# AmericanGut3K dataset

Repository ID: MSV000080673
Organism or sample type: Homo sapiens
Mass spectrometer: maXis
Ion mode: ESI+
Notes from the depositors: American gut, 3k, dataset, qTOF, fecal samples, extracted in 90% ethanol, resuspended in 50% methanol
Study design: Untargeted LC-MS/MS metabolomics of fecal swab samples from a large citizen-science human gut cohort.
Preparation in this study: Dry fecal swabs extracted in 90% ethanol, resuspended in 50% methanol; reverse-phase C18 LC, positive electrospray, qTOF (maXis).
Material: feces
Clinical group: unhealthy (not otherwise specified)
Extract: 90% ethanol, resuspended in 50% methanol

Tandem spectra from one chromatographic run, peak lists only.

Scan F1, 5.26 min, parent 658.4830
strong (>30%): 117.0907 175.1311
medium (5-30%): 233.1783 291.2173 118.0943 349.2525 655.3360 234.1786 658.4883 655.2860 343.1315 241.1829 173.1131 529.8523

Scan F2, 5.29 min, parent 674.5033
strong (>30%): 674.4969 131.0729 357.1455
medium (5-30%): 672.3909 221.1412 566.3155 117.0944 495.2524 197.1328 286.0528 89.0609 116.0781 81.0322 199.1454

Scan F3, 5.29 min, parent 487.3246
strong (>30%): 487.3234
medium (5-30%): 307.1880 119.0843 426.1397 353.2340 165.0873 95.0854 421.1239 309.1898 413.2596 427.1589 129.0683 225.0179 401.1575

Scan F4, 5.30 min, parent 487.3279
strong (>30%): 487.3288
medium (5-30%): 426.1401 444.1492 149.0963 307.1875 353.2466 419.1723 215.1745 134.1051 149.1321 485.3039 346.1500 427.2408 276.1653

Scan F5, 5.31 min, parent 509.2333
strong (>30%): 509.2386
medium (5-30%): 507.2885 389.1908 147.1156 307.2410 449.1971 189.1322 188.1509 205.0104 206.1572 269.1554 277.2121 185.0389 269.2067

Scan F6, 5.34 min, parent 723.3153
strong (>30%): 723.3123 663.2964 721.4193
medium (5-30%): 281.1919 105.0696 321.2456 323.2562 703.2978 699.3302 269.2147 397.3367 667.2935 612.1276 645.3238

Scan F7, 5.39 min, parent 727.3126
strong (>30%): 727.3221 725.3326 667.2908
medium (5-30%): 285.1826 607.2813 357.1524 725.2650 225.1621 371.1707 415.2956 608.2841 409.2160 724.3181 668.2997

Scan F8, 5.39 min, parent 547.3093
strong (>30%): 547.3085
medium (5-30%): 427.2375 545.3293 118.0703 177.1105 291.1909 308.2072 249.1636 506.3030 146.0958 277.2162 339.2505 119.0845 255.2002

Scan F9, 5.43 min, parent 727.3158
strong (>30%): 727.3160 725.3343
medium (5-30%): 667.2991 225.1643 665.3157 605.2903 171.1183 545.2727 285.1818 485.2546 547.2571 607.2747 487.2343 183.1178

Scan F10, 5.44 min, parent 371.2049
strong (>30%): 371.2031
medium (5-30%): 188.9780 312.1948 317.9743 369.2271 145.0120 313.2123 352.3211 329.1645 99.0807 143.0671 254.0873 346.2128
weak (<5%): 106.0720

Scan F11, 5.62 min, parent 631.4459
strong (>30%): 199.1697
medium (5-30%): 631.4464 200.1730 613.4169 133.0872 89.0605
weak (<5%): 614.4196

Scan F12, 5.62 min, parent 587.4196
strong (>30%): 199.1697
medium (5-30%): 200.1731 569.3879 587.4199 89.0600
weak (<5%): 133.0860 570.3912

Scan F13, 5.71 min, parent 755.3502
strong (>30%): 755.3486 753.3683
medium (5-30%): 695.3334 693.3502 751.3497 752.3739 696.3290 456.2433 513.2784 515.2572 635.3041 751.4139 573.3367 119.0849

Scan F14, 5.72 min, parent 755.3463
strong (>30%): 755.3505 753.3647
medium (5-30%): 695.3378 752.3585 693.3492 696.3648 185.1340 635.2972 696.3224 455.2380 313.2128 752.4166 145.1046 124.0823

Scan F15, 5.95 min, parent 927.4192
strong (>30%): 925.4368 927.4252
medium (5-30%): 867.4040 865.4214 687.3342 826.5705 807.3724 225.1619 923.4714 145.1021 747.3393 625.3416 167.0829 567.2938

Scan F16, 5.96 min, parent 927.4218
strong (>30%): 927.4197 925.4395
medium (5-30%): 867.4060 565.3179 687.3397 807.3696 625.3301 865.4033 742.4498 826.5514 868.4023 805.3951 199.1481 685.3442

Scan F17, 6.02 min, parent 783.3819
strong (>30%): 783.3854 781.3960
medium (5-30%): 779.3858 723.3475 721.3900 724.3438 780.3748 601.3401 661.3597 663.3359 662.3629 483.2771 339.2724 722.3857

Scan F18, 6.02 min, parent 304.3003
strong (>30%): 304.3017 212.2387
medium (5-30%): 91.0546 302.3024 86.0981 213.2384
weak (<5%): 180.0978 251.0340 183.1723

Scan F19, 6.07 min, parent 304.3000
strong (>30%): 304.3021 212.2352 91.0545
medium (5-30%): 302.3028
weak (<5%): 254.2849 213.2383 240.2783 93.0712 201.1273 301.9861 83.0869 301.6888 111.1161

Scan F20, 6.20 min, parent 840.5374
strong (>30%): 840.5379
weak (<5%): 837.5049 227.2025 838.0015 838.5071 639.3558 836.5852 133.0870 228.2035

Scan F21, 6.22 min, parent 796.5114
strong (>30%): 796.5122
weak (<5%): 595.3283 227.2006 133.0858 793.4778 793.9800 792.5629 229.2082

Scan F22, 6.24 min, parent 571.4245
strong (>30%): 227.2011
medium (5-30%): 228.2043 553.3955 571.4260 554.3995 133.0866
weak (<5%): 89.0604

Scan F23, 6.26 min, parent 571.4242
strong (>30%): 227.2012
medium (5-30%): 228.2046 553.3960 571.4243
weak (<5%): 554.3984 89.0603 133.0867

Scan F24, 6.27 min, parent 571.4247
strong (>30%): 227.2012
medium (5-30%): 228.2044 553.3952 571.4255
weak (<5%): 554.3990 133.0867 89.0602

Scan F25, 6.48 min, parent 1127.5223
strong (>30%): 1127.5226 1125.5469
medium (5-30%): 1067.4982 887.4470 1007.4861 1065.5234 1068.5128 173.1341 1008.4700 947.4820 707.3677 767.3919 587.3356 213.1608

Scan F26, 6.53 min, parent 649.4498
strong (>30%): 649.4511
medium (5-30%): 133.0910 646.3956 177.1111 89.0601 303.2386
weak (<5%): 647.5042 411.2517 135.1151 199.1225 532.2911 389.2700 147.0791 531.2939

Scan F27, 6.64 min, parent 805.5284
strong (>30%): 805.5231
weak (<5%): 801.5834 804.0248 751.3812 802.5837 511.2993 227.1981 133.0906 309.2574 310.2639 803.4730 87.0432 749.4120 227.1366

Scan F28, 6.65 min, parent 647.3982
strong (>30%): 647.3990
weak (<5%): 644.3994 345.2773 89.0606 405.3030 645.4183 221.1446 585.3649 285.2547 525.3354 133.0892 465.3205 643.8984 644.8635

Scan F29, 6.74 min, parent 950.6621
strong (>30%): 255.2321 950.6656
medium (5-30%): 256.2358 89.0606 133.0867
weak (<5%): 177.1110 221.1394

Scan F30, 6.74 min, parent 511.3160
strong (>30%): 511.3183 255.2326 227.2007
medium (5-30%): 256.2361 228.2047 89.0599
weak (<5%): 175.1355 508.3042 133.0868 117.0930 500.3287 177.1122 188.1054 144.0740

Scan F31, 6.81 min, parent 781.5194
strong (>30%): 779.5130
medium (5-30%): 781.5203

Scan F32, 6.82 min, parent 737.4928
strong (>30%): 735.4872
medium (5-30%): 737.4945

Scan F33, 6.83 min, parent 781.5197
strong (>30%): 779.5135
medium (5-30%): 781.5206

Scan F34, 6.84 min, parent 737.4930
strong (>30%): 735.4870
medium (5-30%): 737.4936

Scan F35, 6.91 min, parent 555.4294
strong (>30%): 255.2322
medium (5-30%): 537.4000 256.2356 555.4290 538.4037
weak (<5%): 133.0862

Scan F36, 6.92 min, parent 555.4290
strong (>30%): 255.2324
medium (5-30%): 537.3990 256.2354 555.4294 538.4050
weak (<5%): 133.0857

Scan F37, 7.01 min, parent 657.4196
strong (>30%): 657.4217
medium (5-30%): 503.2852 519.2762 199.1301 227.2009 144.0789
weak (<5%): 403.1995 445.2421 655.3942 338.2698 89.0613 167.1082 215.1312 109.1030

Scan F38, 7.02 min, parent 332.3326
strong (>30%): 332.3339 240.2689 330.3353
medium (5-30%): 91.0543 241.2754 319.3401 99.0633 308.9052 92.0593 184.0898 315.2279
weak (<5%): 323.1827 290.9427 310.0366

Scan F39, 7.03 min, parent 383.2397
strong (>30%): 383.2435
medium (5-30%): 127.1106 144.0716 191.1759 139.1123 293.0620 95.0188 97.1023 113.0937 125.0963 381.3207 111.1166 135.1155 182.1195

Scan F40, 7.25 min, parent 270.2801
strong (>30%): 270.2815
medium (5-30%): 228.2414 239.1099 158.1487 145.0144
weak (<5%): 200.2021

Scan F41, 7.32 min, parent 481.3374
strong (>30%): 283.2639
medium (5-30%): 89.0601 284.2663 133.0856 177.1126
weak (<5%): 239.2383 221.1362 87.0437

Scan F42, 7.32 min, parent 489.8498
strong (>30%): 283.2626
medium (5-30%): 284.2664 89.0604 133.0853 239.2362 488.2986
weak (<5%): 177.1120 85.1034

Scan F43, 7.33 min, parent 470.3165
strong (>30%): 283.2637
medium (5-30%): 284.2660 239.2362 470.3113 188.1030 166.0915
weak (<5%): 89.0602 421.2326 243.1546 87.0459 289.2924 438.2462

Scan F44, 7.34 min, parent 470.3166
strong (>30%): 283.2634 284.2668
medium (5-30%): 133.0871 470.3184 166.0916 95.0835
weak (<5%): 89.0594 285.2700 188.1067 239.2416

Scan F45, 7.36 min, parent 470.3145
strong (>30%): 283.2635
medium (5-30%): 284.2678 89.0614 133.0869 239.2372 166.0907 285.2531
weak (<5%): 177.1095 322.3187 144.0788 85.1025 83.0852 283.2197 377.2118

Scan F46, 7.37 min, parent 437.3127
strong (>30%): 283.2653 133.0862 89.0606
medium (5-30%): 284.2656 177.1091 98.9869 239.2335
weak (<5%): 81.0714 396.0987 95.0851 434.2785 285.2726 221.1406 283.1278

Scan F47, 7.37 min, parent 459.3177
strong (>30%): 283.2648 133.0849 89.0600
medium (5-30%): 284.2671 239.2423 221.1392 177.1119 327.1985 285.2625
weak (<5%): 219.1207 240.2499 199.1705 212.1348 265.0251

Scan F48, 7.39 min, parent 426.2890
strong (>30%): 283.2616
medium (5-30%): 239.2357 81.0708 284.2691 410.3096 109.1037 125.1311 191.1067 323.3044 124.1225 176.1040 333.1802 140.1061 296.1719

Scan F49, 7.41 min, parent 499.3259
strong (>30%): 499.3252
medium (5-30%): 261.2576 381.3028 137.1356 497.3499 87.0430 135.1156 309.2813 177.1096 488.7501 265.2802 310.2879 441.3186 155.0984

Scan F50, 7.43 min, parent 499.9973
strong (>30%): 89.0600 309.2855 261.2576 146.0921 227.1790 313.2879 198.1411 123.1189 96.0883 175.1347 244.8840 401.3112 107.1290 236.0380

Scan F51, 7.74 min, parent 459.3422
strong (>30%): 165.0905 441.3357 413.3441
medium (5-30%): 414.3466 309.2817 442.3359 443.3524 205.1223 166.0981 353.3098 137.0948 177.1021 203.1080 297.2793

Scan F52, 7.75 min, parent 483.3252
strong (>30%): 481.3475 483.3276
medium (5-30%): 86.0620 481.2502 480.5630 361.3078 315.9127 481.4247
weak (<5%): 157.1182 111.1164 99.0882 119.0855 135.1129 205.1583

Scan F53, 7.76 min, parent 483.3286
strong (>30%): 481.3500 483.3293
medium (5-30%): 117.0906 177.1132 85.1032 111.1161 481.5554
weak (<5%): 234.1777 341.0130 457.8069 481.4741 101.8504 190.1662 219.1727

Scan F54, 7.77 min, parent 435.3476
strong (>30%): 98.9841
medium (5-30%): 116.9918 150.0776 415.3495 276.1520 164.9829 141.1284 123.0720 358.2373
weak (<5%): 157.1263 151.0800 281.1025 391.3422 415.3121

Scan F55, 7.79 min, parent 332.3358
strong (>30%): 240.2691
medium (5-30%): 91.0566 290.8994 119.0268 120.0889 269.2354 85.0992 285.0764 242.2818 254.8583 265.1877 297.2490 151.0733

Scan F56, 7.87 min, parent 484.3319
strong (>30%): 311.2952 312.2974
medium (5-30%): 89.0614 97.1023 177.1132 115.1147 81.0707 109.1034 482.3443 81.0323 267.2660
weak (<5%): 127.1499 188.1072 377.2212

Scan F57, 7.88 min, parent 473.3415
strong (>30%): 311.2935
medium (5-30%): 133.0874 312.2959 89.0606 177.1137 117.0921 87.0438 267.2672 471.3338
weak (<5%): 283.2737 313.2980 221.1387

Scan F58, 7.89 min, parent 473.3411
strong (>30%): 311.2946 133.0869
medium (5-30%): 89.0608 312.2974 177.1133 87.0443 221.1397 155.0996 267.2680 471.3292
weak (<5%): 124.0819 175.0988

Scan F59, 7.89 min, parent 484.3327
strong (>30%): 311.2950
medium (5-30%): 312.2993 481.3502
weak (<5%): 481.2565 99.1170 81.0725 267.2660 151.1487 482.3708

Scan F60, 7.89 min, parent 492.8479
strong (>30%): 311.2958 133.0845
medium (5-30%): 312.2963 89.0588 177.1105 123.1182 283.2628 484.3219
weak (<5%): 81.0730 85.1007 117.0891 83.0920 267.2662 311.2368

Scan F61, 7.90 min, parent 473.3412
strong (>30%): 311.2946
medium (5-30%): 89.0599 133.0851 312.2969 177.1131 95.0872
weak (<5%): 117.0928 175.0955 470.7914 283.2639 249.2544

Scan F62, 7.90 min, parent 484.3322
strong (>30%): 311.2950 312.2971
medium (5-30%): 267.2704 188.1065 89.0616 133.0862
weak (<5%): 210.1100 175.0947 465.4124 481.3500 377.2175 232.1322 177.1183

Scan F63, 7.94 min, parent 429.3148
strong (>30%): 311.2968
medium (5-30%): 133.0868 177.1100 313.3039 312.3050 89.0620 85.1012 227.2009 111.1144 267.2791 283.1870 195.1245 97.0661 119.0838

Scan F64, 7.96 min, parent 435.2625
strong (>30%): 98.9839
medium (5-30%): 419.3782 99.0822 110.1073 377.3454 209.0115 200.0160 103.0471 198.9820 244.0371 314.3087 283.2564 435.2675 311.2999

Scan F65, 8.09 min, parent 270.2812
strong (>30%): 270.2802
medium (5-30%): 151.1500 97.1022 109.1045 179.0788
weak (<5%): 95.0835

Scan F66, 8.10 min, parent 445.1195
strong (>30%): 165.0924
medium (5-30%): 359.0319 427.3488 312.3022 341.0134 361.0382 165.9792 311.2907 267.2033 399.3303 163.1093 205.1169 225.0392 355.3245

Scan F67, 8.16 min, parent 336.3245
strong (>30%): 336.3261
medium (5-30%): 157.0587 298.3146 95.0883 280.2685 195.1247 283.1475 173.1283 319.2556
weak (<5%): 154.1082 154.1297 334.2683 281.2620 321.3069

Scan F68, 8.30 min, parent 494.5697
strong (>30%): 494.5666
medium (5-30%): 183.2178 317.3200 171.1427 98.9828 151.1043 203.1859 187.1302 85.1016 109.1036 153.1235 187.0331 121.0130 221.2224

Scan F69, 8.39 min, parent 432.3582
strong (>30%): 98.9848 191.1085 432.3583
medium (5-30%): 164.0828 151.0748 203.1103 152.0799 116.9933 81.0731 430.3728 165.0904 192.1115 109.1004 429.3123

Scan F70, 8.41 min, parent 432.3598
strong (>30%): 191.1071 432.3604 98.9851
medium (5-30%): 164.0839 151.0762 189.0894 165.0889 152.0851 414.3546 415.3520 430.2834
weak (<5%): 192.1128 203.1033 135.0800

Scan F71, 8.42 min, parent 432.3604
strong (>30%): 191.1067 432.3625 98.9847
medium (5-30%): 164.0828 151.0761 414.3488 152.0852 192.1106 415.3550
weak (<5%): 163.1089 190.0992 189.1052 403.3220 153.0536

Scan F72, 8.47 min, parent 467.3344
strong (>30%): 467.3318
medium (5-30%): 126.0238 357.0771 465.3022 286.8140 447.3860 465.3897 115.0788 227.1892 284.2663 312.1689 418.3495
weak (<5%): 99.1179 117.0888

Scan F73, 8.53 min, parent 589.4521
strong (>30%): 227.2024 175.1319 87.0451 228.2061
medium (5-30%): 117.0891 233.1738 587.4243 586.4307 95.0861 215.1296 311.2971 173.1528 115.1112 339.3196

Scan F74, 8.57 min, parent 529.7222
strong (>30%): 117.0918 175.1328 233.1726
medium (5-30%): 115.0782 118.0978 99.0819 166.1256 291.2375 263.0835 373.2177 305.1414 147.1212 137.0614 227.1996

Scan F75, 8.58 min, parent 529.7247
strong (>30%): 117.0917 175.1339
medium (5-30%): 233.1784 291.2206 146.1142 204.1579 228.1876 165.0878 349.2725 137.1146 408.3253 227.2067 108.0855 527.3990

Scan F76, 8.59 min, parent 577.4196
strong (>30%): 227.2017 86.0599 557.4511 144.1012 117.0904 575.3761 187.1309 131.0978
medium (5-30%): 560.4777 339.3287 475.3714 558.4551 253.2095 559.4744

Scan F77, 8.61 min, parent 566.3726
strong (>30%): 566.3713 227.2009
medium (5-30%): 310.3097 311.3063 564.3974 283.2636 282.2744 228.1969 157.1284 117.0526 563.3663 143.1117 389.3413 97.1033

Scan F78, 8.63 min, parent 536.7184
strong (>30%): 339.3277 282.2796 117.0927 340.3298
medium (5-30%): 281.2913 81.0306 228.2002 221.1572 299.3030 186.1255 87.0434 280.2218 355.0692 371.0961

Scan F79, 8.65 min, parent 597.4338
strong (>30%): 597.4339
weak (<5%): 87.0435 117.0544 233.1786 594.4893 310.3073 115.1136 311.3035 117.0926 227.1983 215.1479 339.3280 203.1280 340.3311

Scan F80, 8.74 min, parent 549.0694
strong (>30%): 117.0918 227.2011 175.1349 233.1680
medium (5-30%): 199.1713 115.0803 311.2961 204.1527 146.1117 174.9282 297.2754 349.2582 198.7994 268.2980

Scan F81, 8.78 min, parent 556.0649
strong (>30%): 553.4066 117.0909 554.4116 175.1322 244.1672
medium (5-30%): 233.1766 186.1219 115.0746 118.0953 291.2141 227.1974 158.1283 273.1899 215.1410

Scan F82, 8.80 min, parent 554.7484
strong (>30%): 117.0920 233.1757 186.1256
medium (5-30%): 175.1319 81.0308 146.1111 108.0851 99.0812 273.6996 133.0807 115.0725 87.0453 371.2356 227.2060

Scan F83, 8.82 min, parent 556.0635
strong (>30%): 117.0894 175.1349 233.1707 186.1256 115.0744
medium (5-30%): 554.4144 291.2165 244.1638 81.0320 553.4036 124.0857 313.2108 101.0993 146.1155

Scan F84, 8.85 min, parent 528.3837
strong (>30%): 428.3653 165.0903
medium (5-30%): 265.1076 429.3690 164.0830 510.4839 227.2009 166.0946 226.2195 430.3642 526.4526
weak (<5%): 101.0971 526.3533 227.2216

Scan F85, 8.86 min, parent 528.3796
strong (>30%): 428.3683
medium (5-30%): 165.0872 429.3631 265.1061 164.0800 166.0964 205.1220 266.1072 509.4822 137.0921 190.9071 352.3553 227.1952 428.4818

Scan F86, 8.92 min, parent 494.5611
strong (>30%): 494.5656 98.9833
medium (5-30%): 492.4673 267.1764 435.3547 133.0859 436.3585 297.1659 457.3492
weak (<5%): 421.3429 269.1693 285.1888 242.2838 377.1731

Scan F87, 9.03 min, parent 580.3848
strong (>30%): 580.3889 324.2831
medium (5-30%): 255.2311 282.2749 280.2647 243.0860 117.0909 186.1296 244.1642 559.4883 310.3087 296.2588 283.2675 523.4531

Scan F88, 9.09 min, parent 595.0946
strong (>30%): 117.0900 175.1337 310.3096 186.1259 233.1755
medium (5-30%): 311.3145 215.1488 309.3316 227.1991 429.2953 87.0461 593.4449 291.2120 466.3446

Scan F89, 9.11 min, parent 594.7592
strong (>30%): 117.0907 175.1321 310.3116
medium (5-30%): 311.2922 186.1243 233.1715 81.0322 87.0455 291.2154 327.3399 101.0957 291.7341 312.2964 108.0839

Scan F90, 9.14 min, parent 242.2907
strong (>30%): 85.1015 128.1418 159.0289 83.0853 84.9918 119.0864
medium (5-30%): 197.0541

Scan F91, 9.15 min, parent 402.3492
strong (>30%): 402.3517
medium (5-30%): 137.0613 177.0925 138.0668 136.0486 327.2344 400.3070 400.3711 136.0252
weak (<5%): 124.0549 133.1074 125.1297 83.0869 400.2365
